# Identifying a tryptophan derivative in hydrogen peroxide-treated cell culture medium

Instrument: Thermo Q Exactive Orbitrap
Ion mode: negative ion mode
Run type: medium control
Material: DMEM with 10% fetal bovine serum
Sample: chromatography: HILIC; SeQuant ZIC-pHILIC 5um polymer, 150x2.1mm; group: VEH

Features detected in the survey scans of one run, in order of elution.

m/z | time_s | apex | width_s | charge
307.115 | 708 | 1.5e5 | 11 | 1
104.054 | 708 | 7.1e4 | 13 | -
222.099 | 708 | 6.8e4 | 10 | -
252.110 | 708 | 4.3e4 | 11 | -
243.071 | 708 | 3.9e4 | 9 | -
217.082 | 708 | 3.2e4 | 10 | -
298.031 | 708 | 3.1e4 | 9 | -
200.023 | 708 | 2.9e4 | 14 | -
248.984 | 710 | 1.4e5 | 16 | -
194.905 | 710 | 9.9e4 | 9 | -
287.102 | 710 | 9.3e4 | 12 | -
116.927 | 710 | 7.4e4 | 9 | -
177.040 | 710 | 6.4e4 | 24 | -
217.063 | 710 | 4.2e4 | 10 | -
388.014 | 710 | 4.1e4 | 10 | -
72.008 | 710 | 4.0e4 | 14 | -
188.017 | 710 | 2.9e4 | 14 | -
276.049 | 710 | 2.7e4 | 7 | -
309.078 | 710 | 2.6e4 | 12 | -
209.077 | 710 | 2.3e4 | 9 | -
105.031 | 710 | 2.3e4 | 11 | -
231.060 | 711 | 1.2e5 | 10 | -
144.027 | 711 | 8.4e4 | 13 | -
144.014 | 711 | 7.4e4 | 13 | -
159.992 | 711 | 7.0e4 | 14 | -
326.961 | 711 | 7.0e4 | 11 | -
253.132 | 711 | 5.8e4 | 13 | -
279.000 | 711 | 3.8e4 | 12 | 1
190.073 | 711 | 3.7e4 | 17 | -
251.125 | 711 | 3.5e4 | 11 | -
212.962 | 711 | 3.4e4 | 17 | -
223.994 | 711 | 2.9e4 | 12 | -
126.016 | 711 | 2.4e4 | 13 | -
355.978 | 711 | 2.3e4 | 15 | -
92.024 | 712 | 1.3e5 | 18 | -
91.029 | 712 | 1.2e5 | 18 | -
131.035 | 712 | 1.2e5 | 14 | -
136.051 | 712 | 8.6e4 | 11 | -
82.040 | 712 | 7.7e4 | 17 | -
121.051 | 712 | 7.6e4 | 17 | -
81.045 | 712 | 7.6e4 | 60 | -
110.035 | 712 | 6.2e4 | 17 | -
150.066 | 712 | 6.1e4 | 17 | -
108.019 | 712 | 5.2e4 | 13 | -
282.008 | 712 | 5.1e4 | 15 | -
123.055 | 712 | 4.8e4 | 20 | -
68.013 | 712 | 4.3e4 | 11 | -
149.046 | 712 | 4.2e4 | 17 | -
90.009 | 712 | 3.7e4 | 15 | -
138.066 | 712 | 3.7e4 | 14 | -
111.055 | 712 | 3.5e4 | 18 | -
177.077 | 712 | 3.4e4 | 17 | -
107.024 | 712 | 3.2e4 | 15 | -
95.024 | 712 | 3.1e4 | 20 | -
248.115 | 712 | 2.7e4 | 14 | -
97.040 | 712 | 2.6e4 | 24 | -
235.067 | 712 | 2.5e4 | 11 | -
323.029 | 714 | 9.7e4 | 12 | -
324.032 | 714 | 6.7e4 | 10 | -
325.036 | 714 | 5.6e4 | 12 | -
105.045 | 714 | 5.1e4 | 20 | -
208.084 | 714 | 4.9e4 | 10 | -
285.986 | 714 | 3.9e4 | 12 | -
189.078 | 714 | 3.4e4 | 18 | -
393.095 | 714 | 3.3e4 | 13 | -
120.980 | 714 | 2.6e4 | 11 | -
137.035 | 714 | 2.6e4 | 52 | -
445.052 | 714 | 2.2e4 | 10 | -
295.020 | 714 | 2.1e4 | 11 | -
608.083 | 715 | 2.0e5 | 11 | -
607.080 | 715 | 2.0e5 | 14 | -
606.076 | 715 | 1.9e5 | 13 | -
303.035 | 715 | 7.3e4 | 14 | -
303.537 | 715 | 6.6e4 | 17 | -
170.996 | 715 | 5.8e4 | 59 | -
447.004 | 715 | 5.4e4 | 10 | -
302.534 | 715 | 5.3e4 | 17 | -
305.042 | 715 | 3.3e4 | 14 | -
82.953 | 715 | 2.8e4 | 31 | -
421.065 | 715 | 2.5e4 | 5 | -
139.006 | 715 | 2.4e4 | 33 | -
391.022 | 715 | 2.3e4 | 9 | -
132.056 | 717 | 2.1e5 | 13 | -
145.051 | 717 | 1.5e5 | 12 | 1
163.062 | 717 | 1.3e5 | 17 | 1
232.010 | 717 | 1.1e5 | 12 | -
122.035 | 717 | 9.3e4 | 18 | -
192.017 | 717 | 9.1e4 | 12 | -
91.039 | 717 | 9.1e4 | 32 | -
120.056 | 717 | 8.2e4 | 17 | -
157.051 | 717 | 6.2e4 | 11 | -
186.078 | 717 | 5.9e4 | 17 | -
159.067 | 717 | 5.3e4 | 14 | -
147.067 | 717 | 5.2e4 | 13 | -
93.018 | 717 | 5.2e4 | 5 | -
171.067 | 717 | 5.0e4 | 15 | -
130.040 | 717 | 5.0e4 | 13 | -
175.062 | 717 | 4.6e4 | 13 | -
118.040 | 717 | 4.3e4 | 18 | -
288.006 | 717 | 4.1e4 | 9 | -
172.062 | 717 | 4.1e4 | 13 | -
162.066 | 717 | 3.7e4 | 17 | -
202.073 | 717 | 3.5e4 | 12 | -
216.089 | 717 | 3.4e4 | 10 | -
278.034 | 717 | 3.0e4 | 12 | -
631.068 | 717 | 2.9e4 | 14 | -
187.062 | 717 | 2.9e4 | 14 | -
198.078 | 717 | 2.7e4 | 18 | -
613.142 | 717 | 2.6e4 | 12 | -
213.089 | 717 | 2.5e4 | 15 | -
173.083 | 717 | 2.4e4 | 14 | -
160.051 | 717 | 2.4e4 | 12 | -
134.071 | 717 | 2.3e4 | 18 | -
106.060 | 717 | 2.3e4 | 13 | -
184.062 | 717 | 2.3e4 | 15 | -
158.046 | 717 | 2.2e4 | 14 | -
144.056 | 718 | 2.4e4 | 18 | -
237.091 | 718 | 2.1e4 | 22 | -
616.152 | 719 | 4.8e4 | 14 | 1
117.019 | 719 | 3.1e4 | 19 | -
255.024 | 719 | 2.1e4 | 11 | -
80.964 | 721 | 9.4e4 | 315 | -
363.984 | 721 | 6.6e4 | 25 | -
324.946 | 721 | 6.4e4 | 14 | -
333.998 | 721 | 6.2e4 | 9 | -
73.028 | 721 | 6.0e4 | 137 | -
76.038 | 721 | 4.0e4 | 10 | -
254.014 | 721 | 2.7e4 | 11 | -
342.956 | 721 | 2.2e4 | 12 | -
233.078 | 721 | 2.2e4 | 33 | -
115.043 | 722 | 2.1e5 | 18 | -
145.051 | 722 | 1.0e5 | 7 | -
256.020 | 722 | 9.4e4 | 11 | -
129.018 | 722 | 7.9e4 | 12 | -
207.080 | 722 | 3.9e4 | 12 | -
154.050 | 722 | 3.7e4 | 12 | -
107.052 | 722 | 3.5e4 | 12 | -
103.021 | 722 | 3.1e4 | 10 | -
131.025 | 722 | 2.7e4 | 12 | -
251.004 | 722 | 2.5e4 | 11 | -
284.138 | 722 | 2.4e4 | 22 | -
130.022 | 723 | 3.0e4 | 12 | -
246.968 | 725 | 9.6e4 | 16 | -
175.024 | 725 | 4.2e4 | 16 | -
152.080 | 725 | 2.9e4 | 12 | -
367.991 | 726 | 4.3e4 | 25 | -
190.972 | 726 | 2.5e4 | 12 | -
134.046 | 728 | 8.3e4 | 30 | -
404.105 | 728 | 3.6e4 | 15 | -
133.033 | 728 | 2.1e4 | 15 | -
238.113 | 732 | 2.4e4 | 16 | -
94.997 | 733 | 6.7e4 | 20 | -
286.912 | 733 | 6.3e4 | 40 | -
132.029 | 733 | 3.6e4 | 15 | -
209.934 | 733 | 3.0e4 | 41 | -
216.007 | 733 | 2.8e4 | 16 | -
292.016 | 733 | 2.7e4 | 21 | -
210.931 | 734 | 1.1e5 | 40 | -
310.902 | 734 | 7.5e4 | 39 | 1
198.954 | 734 | 5.0e4 | 176 | -
203.067 | 734 | 3.6e4 | 23 | -
212.000 | 734 | 3.4e4 | 15 | -
288.909 | 734 | 2.9e4 | 20 | -
234.921 | 734 | 2.7e4 | 39 | -
96.976 | 736 | 2.1e5 | 166 | -
313.931 | 736 | 1.4e5 | 41 | -
96.959 | 736 | 8.3e4 | 39 | -
116.934 | 736 | 7.4e4 | 827 | -
233.924 | 736 | 4.4e4 | 39 | -
155.946 | 736 | 4.1e4 | 41 | -
292.892 | 736 | 3.8e4 | 38 | -
238.094 | 736 | 2.9e4 | 14 | -
136.862 | 736 | 2.6e4 | 13 | -
237.950 | 737 | 2.3e4 | 47 | -
167.996 | 738 | 4.6e4 | 12 | -
96.984 | 740 | 4.5e4 | 150 | -
336.899 | 741 | 4.4e4 | 116 | -
160.024 | 741 | 2.3e4 | 18 | -
280.104 | 743 | 4.3e4 | 12 | -
194.939 | 744 | 9.0e4 | 45 | -
134.972 | 744 | 7.8e4 | 55 | -
152.034 | 744 | 3.7e4 | 12 | -
156.954 | 744 | 3.4e4 | 48 | -
172.998 | 744 | 2.2e4 | 8 | -
349.993 | 744 | 2.2e4 | 11 | -
94.996 | 745 | 7.4e4 | 8 | -
172.012 | 745 | 5.8e4 | 11 | -
103.030 | 747 | 1.3e5 | 12 | -
101.023 | 747 | 1.3e5 | 14 | -
102.027 | 747 | 9.4e4 | 11 | -
323.996 | 747 | 3.3e4 | 14 | -
168.948 | 747 | 2.1e4 | 60 | -
229.012 | 748 | 8.8e4 | 26 | 1
276.932 | 748 | 2.9e4 | 56 | -
401.974 | 748 | 2.5e4 | 12 | -
94.963 | 749 | 7.4e4 | 23 | -
134.960 | 749 | 3.9e4 | 55 | -
149.996 | 749 | 2.7e4 | 14 | -
234.932 | 749 | 2.5e4 | 49 | -
91.005 | 749 | 2.3e4 | 7 | -
